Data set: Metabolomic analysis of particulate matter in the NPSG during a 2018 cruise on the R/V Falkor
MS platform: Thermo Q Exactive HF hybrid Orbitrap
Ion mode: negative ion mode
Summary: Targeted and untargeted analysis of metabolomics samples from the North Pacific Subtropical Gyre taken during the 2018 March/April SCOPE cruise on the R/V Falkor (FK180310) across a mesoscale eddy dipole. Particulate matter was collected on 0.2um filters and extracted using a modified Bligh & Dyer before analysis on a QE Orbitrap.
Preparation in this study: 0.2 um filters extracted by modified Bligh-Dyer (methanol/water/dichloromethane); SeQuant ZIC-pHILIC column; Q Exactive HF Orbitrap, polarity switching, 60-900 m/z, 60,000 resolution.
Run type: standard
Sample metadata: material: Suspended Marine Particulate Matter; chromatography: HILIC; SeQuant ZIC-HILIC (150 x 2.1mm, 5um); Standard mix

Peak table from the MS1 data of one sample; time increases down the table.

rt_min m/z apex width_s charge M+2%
17.83 61.010 1.5e5 8 - -
17.88 216.089 1.5e5 20 - -
17.88 157.997 1.2e5 20 - -
17.88 174.066 1.1e5 12 - -
17.89 60.870 5.5e5 17 - -
17.89 89.023 1.1e5 7 - -
17.89 99.044 1.1e5 19 - -
17.91 95.024 5.9e5 4 - -
17.91 107.024 5.6e5 5 - -
17.91 66.009 5.5e5 7 - -
17.91 82.040 5.3e5 4 - -
17.91 86.024 4.4e5 7 - -
17.91 111.055 4.0e5 4 - -
17.91 60.957 2.6e5 18 - -
17.91 113.034 1.8e5 6 - -
17.91 100.039 1.7e5 6 - -
17.91 152.046 1.7e5 22 - -
17.91 139.050 1.6e5 17 - -
17.91 134.071 1.6e5 25 - -
17.91 94.029 1.5e5 8 - -
17.91 85.028 1.2e5 9 - -
17.91 101.034 1.1e5 20 - -
17.91 161.082 1.0e5 18 - -
17.91 225.089 1.0e5 14 - -
17.92 108.019 2.7e5 14 - -
17.92 60.976 1.5e5 31 - -
17.92 61.009 1.4e5 13 - -
17.92 84.008 1.3e5 25 - -
17.94 107.933 8.9e4 8 - -
17.95 311.897 1.4e5 8 - -
17.95 129.055 1.1e5 9 - -
17.98 133.040 3.2e5 25 - -
17.98 210.078 2.0e5 8 - -
17.98 201.078 1.7e5 19 - -
17.98 190.073 1.5e5 30 - -
17.98 178.061 9.2e4 10 - -
18.00 134.984 1.0e5 35 - -
18.00 80.011 7.4e4 5 - -
18.01 60.974 1.5e5 38 - -
18.01 95.979 1.3e5 15 - -
18.04 219.175 3.7e5 200 - -
18.04 61.036 1.8e5 30 - -
18.06 227.327 1.5e5 5 - -
18.06 194.969 9.5e4 8 - -
18.07 207.953 1.3e5 12 - -
18.07 138.030 1.1e5 20 - -
18.07 116.927 9.5e4 7 - -
18.07 166.054 7.5e4 9 - -
18.09 60.957 2.7e5 12 - -
18.10 60.967 2.4e5 16 - -
18.12 60.975 1.4e5 9 - -
18.13 60.869 5.9e5 10 - -
18.13 83.993 1.2e5 6 - -
18.13 157.015 1.1e5 27 - -
18.15 256.947 1.2e5 7 - -
18.16 61.009 1.3e5 17 - -
18.16 87.019 9.6e4 18 - -
18.18 560.876 1.1e5 22 - -
18.18 157.000 9.9e4 34 - -
18.18 135.030 9.4e4 5 - -
18.19 150.030 1.2e5 14 - -
18.19 123.019 1.1e5 4 - -
18.21 61.027 2.8e5 15 - -
18.21 164.082 1.0e5 11 - -
18.22 173.046 1.9e5 21 - -
18.22 164.046 1.7e5 7 - -
18.22 133.059 1.6e5 18 - -
18.22 140.045 1.5e5 16 - -
18.22 134.071 1.4e5 4 - -
18.22 173.082 1.4e5 17 - -
18.22 94.029 1.1e5 11 - -
18.22 179.057 1.0e5 7 - -
18.22 184.062 9.8e4 19 - -
18.22 311.897 9.6e4 10 - -
18.24 107.024 4.7e5 8 - -
18.24 124.051 4.0e5 7 - -
18.24 108.019 3.8e5 5 - -
18.24 129.055 1.5e5 35 - -
18.24 61.010 1.5e5 11 - -
18.24 166.061 1.4e5 10 - -
18.24 89.023 9.1e4 21 - -
18.25 227.327 1.6e5 8 - -
18.27 101.034 1.0e5 12 - -
18.27 174.066 8.5e4 11 - -
18.28 114.935 3.6e5 96 - -
18.28 78.918 9.2e4 15 - -
18.30 99.044 1.0e5 26 - -
18.30 213.089 8.2e4 6 - -
18.32 60.957 2.1e5 5 - -
18.36 101.060 2.1e5 30 - -
18.36 69.008 2.1e5 13 - -
18.36 96.969 1.5e5 41 - -
18.36 84.019 7.4e4 14 - -
18.38 61.998 1.7e5 6 - -
18.38 123.019 1.1e5 7 - -
18.39 139.050 1.2e5 14 - -
18.39 158.007 9.6e4 5 - -
18.39 311.398 8.5e4 6 - -
18.41 174.940 1.4e5 165 - -
18.42 157.997 9.8e4 7 - -
18.44 83.993 1.2e5 10 - -
18.44 132.019 6.9e4 7 - -
18.45 198.956 1.1e5 12 - -
18.45 116.927 1.1e5 32 - -
18.45 127.039 6.3e4 6 - -
18.47 227.327 1.8e5 5 - -
18.47 76.997 1.1e5 20 - -
18.47 85.028 9.8e4 17 - -
18.48 65.997 4.1e5 6 - -
18.48 137.035 2.6e5 10 - -
18.48 139.050 1.6e5 22 - -
18.48 214.080 9.4e4 5 - -
18.48 100.003 6.6e4 7 - -
18.50 125.035 3.6e5 6 - -
18.50 61.009 1.5e5 27 - -
18.50 165.077 1.3e5 13 - -
18.50 123.019 1.2e5 14 - -
18.50 117.018 9.4e4 12 - -
18.51 122.035 5.9e5 15 - -
18.51 66.009 5.7e5 10 - -
18.51 97.040 2.8e5 11 - -
18.51 61.036 2.6e5 27 - -
18.51 94.004 1.7e5 15 - -
18.51 84.008 1.2e5 28 - -
18.51 312.397 1.2e5 7 - -
18.51 191.057 9.0e4 8 - -
18.54 60.975 1.8e5 14 - -
18.54 230.954 1.1e5 7 - -
18.54 311.897 1.0e5 18 - -
18.54 76.003 1.0e5 7 - -
18.54 228.089 8.6e4 11 - -
18.54 193.073 7.6e4 7 - -
18.56 60.967 5.8e5 11 - -
18.56 61.017 5.7e5 6 - -
18.56 61.027 2.7e5 24 - -
18.56 115.039 1.4e5 39 - -
18.56 103.039 1.2e5 4 - -
18.56 95.979 1.2e5 63 - -
18.56 101.034 1.0e5 19 - -
18.56 213.073 9.8e4 14 - -
18.57 129.091 1.1e5 26 - -
18.57 158.007 9.3e4 8 - -
18.60 134.986 1.1e5 82 - -
18.60 134.984 9.6e4 34 - -
18.60 78.918 9.6e4 11 - -
18.60 94.913 8.8e4 9 - -
18.62 133.059 1.1e5 8 - -
18.65 227.327 1.4e5 5 - -
18.72 99.044 9.8e4 14 - -
18.74 94.963 1.3e5 35 - -
18.77 205.072 1.8e5 30 - -
18.77 151.050 1.2e5 8 - -
18.77 161.082 1.2e5 30 - -
18.77 188.057 1.1e5 9 - -
18.78 118.040 6.4e5 5 - -
18.78 130.040 4.9e5 16 - -
18.78 175.062 4.0e5 5 - -
18.78 110.035 3.7e5 5 - -
18.78 121.040 3.7e5 7 - -
18.78 107.043 3.4e5 17 - -
18.78 147.067 3.0e5 5 - -
18.78 190.073 2.0e5 15 - -
18.78 60.974 1.6e5 10 - -
18.78 138.030 1.6e5 14 - -
18.78 193.973 1.5e5 24 - -
18.78 184.062 1.2e5 10 - -
18.78 94.029 1.2e5 26 - -
18.78 127.050 1.2e5 29 - -
18.78 129.091 9.6e4 8 - -
18.80 160.051 3.0e5 5 - -
18.80 150.030 2.4e5 23 - -
18.80 133.040 2.0e5 12 - -
18.80 89.013 1.9e5 7 - -
18.80 164.046 1.9e5 26 - -
18.80 152.046 1.9e5 15 - -
18.80 135.055 1.6e5 34 - -
18.80 134.071 1.4e5 7 - -
18.80 158.046 1.4e5 8 - -
18.80 80.916 1.2e5 82 - -
18.80 228.089 1.2e5 14 - -
18.80 98.035 1.2e5 11 - -
18.80 196.062 1.2e5 15 - -
18.80 164.082 1.1e5 9 - -
18.80 157.000 5.9e4 5 - -
18.81 227.324 2.0e5 74 - -
18.81 61.009 1.5e5 22 - -
18.81 76.997 1.1e5 25 - -
18.81 83.993 1.0e5 24 - -
18.83 135.970 9.1e4 11 - -
18.83 210.078 8.5e4 7 - -
18.84 208.949 1.6e5 14 - -
18.84 157.997 9.1e4 8 - -
18.86 116.927 1.1e5 10 - -
18.89 78.918 9.0e4 12 - -
18.90 227.321 1.2e5 15 - -
18.92 61.001 6.1e5 10 - -
18.92 137.940 1.4e5 47 - -
18.92 89.023 1.1e5 35 - -
18.95 60.979 1.5e5 14 - -
18.95 61.005 1.2e5 16 - -
18.95 101.034 8.8e4 13 - -
18.96 134.984 1.2e5 11 - -
18.96 157.000 9.2e4 7 - -
18.96 158.963 7.8e4 8 - -
18.98 108.019 5.1e5 4 - -
18.98 99.019 3.3e5 4 - -
18.98 96.008 2.4e5 9 - -
18.98 172.062 2.2e5 7 - -
18.98 94.004 2.1e5 13 - -
18.98 120.019 1.8e5 17 - -
18.98 138.030 1.8e5 41 - -
18.98 191.057 1.3e5 24 - -
18.98 178.061 1.1e5 5 - -
18.98 117.019 1.1e5 9 - -
18.98 177.041 9.8e4 8 - -
18.98 129.029 6.1e4 7 - -
19.01 165.077 1.4e5 21 - -
19.01 185.082 1.3e5 24 - -
19.01 84.008 1.1e5 13 - -
19.01 193.073 8.5e4 13 - -
19.03 96.911 7.4e4 5 - -
19.04 60.870 5.6e5 14 - -
19.04 61.027 2.5e5 14 - -
19.06 129.091 7.4e4 10 - -
19.07 61.009 1.2e5 11 - -
19.07 143.035 7.5e4 9 - -
19.09 108.056 1.4e5 37 - -
19.09 115.039 1.2e5 11 - -
19.10 160.051 3.3e5 6 - -
19.10 119.024 3.0e5 6 - -
19.10 61.036 2.1e5 14 - -
19.10 60.974 1.7e5 19 - -
19.10 228.089 1.4e5 12 - -
19.10 135.030 1.3e5 22 - -
19.10 108.038 1.2e5 18 - -
19.10 183.067 1.1e5 16 - -
19.10 85.028 1.1e5 7 - -
19.10 135.067 1.0e5 6 - -
19.10 119.060 8.9e4 11 - -
19.10 117.003 8.5e4 7 - -
19.12 206.952 4.1e5 340 - -
19.12 60.957 3.1e5 18 - -
19.12 150.959 2.3e5 55 - -
19.13 89.013 1.8e5 19 - -
19.13 178.061 1.5e5 29 - -
19.13 61.009 1.4e5 13 - -
19.13 151.050 1.3e5 14 - -
19.13 142.962 1.1e5 15 - -
19.13 127.050 9.6e4 9 - -
19.15 69.008 2.0e5 14 - -
19.15 67.029 1.7e5 16 - -
19.15 133.059 1.5e5 16 - -
19.15 78.918 9.9e4 10 - -
19.16 61.027 2.0e5 8 - -
19.18 61.004 1.4e5 13 - -
19.18 157.015 1.3e5 52 - -
19.19 100.039 1.4e5 34 - -
19.19 156.056 1.1e5 21 - -
19.21 311.897 1.0e5 6 - -
19.22 96.911 9.6e4 12 - -
19.22 256.423 9.4e4 7 - -
19.22 185.082 7.9e4 5 - -
19.24 346.872 8.4e4 14 - -
19.27 213.089 6.5e4 7 - -
19.30 61.009 1.5e5 14 - -
19.30 129.055 1.3e5 38 - -
19.30 89.023 1.3e5 7 - -
19.30 115.039 1.2e5 10 - -
19.31 61.026 2.1e5 13 - -
19.31 193.973 1.5e5 77 - -
19.31 213.073 1.2e5 8 - -
19.33 158.007 9.7e4 17 - -
19.34 60.974 1.2e5 14 - -
19.34 225.089 9.9e4 5 - -
19.37 121.028 1.6e5 38 - -
19.39 116.024 2.2e5 13 - -
19.39 112.039 9.9e4 9 - -
19.39 164.082 7.7e4 8 - -
19.40 157.051 5.1e5 8 - -
19.40 90.009 4.5e5 7 - -
19.40 93.008 4.4e5 5 - -
19.40 147.067 3.8e5 9 - -
19.40 173.046 2.7e5 5 - -
19.40 201.078 2.2e5 5 - -
19.40 89.013 2.0e5 16 - -
19.40 135.055 1.9e5 29 - -
19.40 184.062 1.7e5 11 - -
19.40 191.057 1.7e5 13 - -
19.40 151.050 1.4e5 11 - -
19.40 205.072 1.4e5 14 - -
19.40 161.082 1.4e5 24 - -
19.40 185.082 1.1e5 5 - -
19.40 129.091 1.0e5 10 - -
19.40 193.073 1.0e5 14 - -
19.42 207.953 1.3e5 69 - -
19.42 78.918 1.3e5 14 - -
19.43 137.046 1.1e5 11 - -
19.45 98.035 1.6e5 13 - -
19.45 94.963 1.2e5 38 - -
19.46 99.044 7.9e4 6 - -
19.48 134.985 1.0e5 23 - -
19.49 60.967 5.4e5 6 - -
19.49 61.017 4.5e5 6 - -
19.49 94.029 1.7e5 36 - -
19.49 136.978 1.4e5 21 - -
19.49 160.062 1.1e5 19 - -
19.52 133.059 1.3e5 49 - -
19.52 104.024 1.2e5 11 - -
19.54 94.004 1.3e5 13 - -
19.57 174.066 7.9e4 12 - -
19.58 69.008 1.6e5 14 - -
19.58 96.969 1.3e5 6 - -
19.58 127.039 7.9e4 8 - -
19.58 134.984 7.8e4 9 - -
19.60 80.916 1.6e5 25 - -
19.61 227.325 1.7e5 43 - -
19.63 61.008 1.4e5 11 - -
19.64 116.927 1.1e5 15 - -
19.66 99.044 9.1e4 6 - -
19.66 107.933 7.9e4 12 - -
19.69 146.054 9.1e4 5 - -
19.71 135.970 6.8e4 5 - -
19.72 61.009 2.1e5 47 - -
19.72 87.019 9.2e4 7 - -
19.74 115.039 1.6e5 24 - -
19.77 60.975 1.9e5 9 - -
19.77 134.984 9.2e4 11 - -
19.78 157.051 5.7e5 8 - -
19.78 107.024 5.4e5 25 - -
19.78 123.055 4.8e5 34 - -
19.78 90.009 4.2e5 4 - -
19.78 149.046 3.9e5 9 - -
19.78 160.051 3.6e5 4 - -
19.78 177.078 3.5e5 6 - -
19.78 93.008 3.3e5 8 - -
19.78 99.019 2.9e5 7 - -
19.78 216.089 2.9e5 5 - -
19.78 146.071 2.7e5 12 - -
19.78 205.072 2.0e5 25 - -
19.78 61.036 2.0e5 40 - -
19.78 178.061 1.9e5 11 - -
19.78 228.089 1.8e5 15 - -
19.78 138.030 1.8e5 16 - -
19.78 120.019 1.8e5 14 - -
19.78 108.056 1.8e5 17 - -
19.78 191.057 1.8e5 27 - -
19.78 190.073 1.7e5 29 - -
19.78 184.062 1.7e5 17 - -
19.78 162.030 1.6e5 6 - -
19.78 119.060 1.5e5 5 - -
19.78 104.024 1.4e5 11 - -
19.78 243.100 1.3e5 7 - -
19.78 138.019 8.9e4 4 - -
19.78 135.019 7.5e4 6 - -
19.80 89.023 1.3e5 9 - -
19.80 98.035 1.3e5 16 - -
19.80 100.003 1.1e5 8 - -
19.80 107.037 1.1e5 5 - -
19.80 225.089 1.0e5 8 - -
19.80 134.985 9.5e4 8 - -
19.81 76.997 9.3e4 32 - -
19.83 96.911 1.0e5 26 - -
19.84 61.027 2.9e5 24 - -
19.84 135.055 2.2e5 18 - -
19.84 166.061 2.2e5 15 - -
19.84 220.944 8.4e4 13 - -
19.84 203.057 8.0e4 6 - -
19.86 94.963 1.3e5 34 - -
19.87 201.078 2.3e5 15 - -
19.87 158.046 9.5e4 6 - -
19.87 174.078 7.9e4 9 - -
19.90 207.953 7.4e4 5 - -
19.92 127.050 1.7e5 22 - -
19.93 61.001 6.2e5 9 - -
19.93 150.066 4.9e5 18 - -
19.93 171.067 4.8e5 4 - -
19.93 133.051 4.7e5 4 - -
19.93 162.066 3.3e5 13 - -
19.93 186.078 2.7e5 13 - -
19.93 172.062 2.6e5 18 - -
19.93 187.062 2.4e5 5 - -
19.93 188.057 1.3e5 13 - -
19.93 203.093 9.3e4 8 - -
19.95 119.024 3.0e5 15 - -
19.95 67.029 1.8e5 15 - -
19.95 110.043 1.6e5 7 - -
19.95 174.066 1.6e5 20 - -
19.95 132.019 1.4e5 6 - -
19.95 84.019 1.1e5 8 - -
19.98 60.979 2.0e5 25 - -
19.98 139.050 1.5e5 75 - -
19.98 161.082 1.3e5 23 - -
19.98 213.073 1.2e5 25 - -
19.98 272.924 1.0e5 5 - -
19.98 101.034 1.0e5 43 - -
19.98 116.927 1.0e5 8 - -
19.98 158.008 7.4e4 7 - -
19.99 60.974 1.5e5 13 - -
20.02 134.071 1.6e5 24 - -
20.02 87.019 1.1e5 8 - -
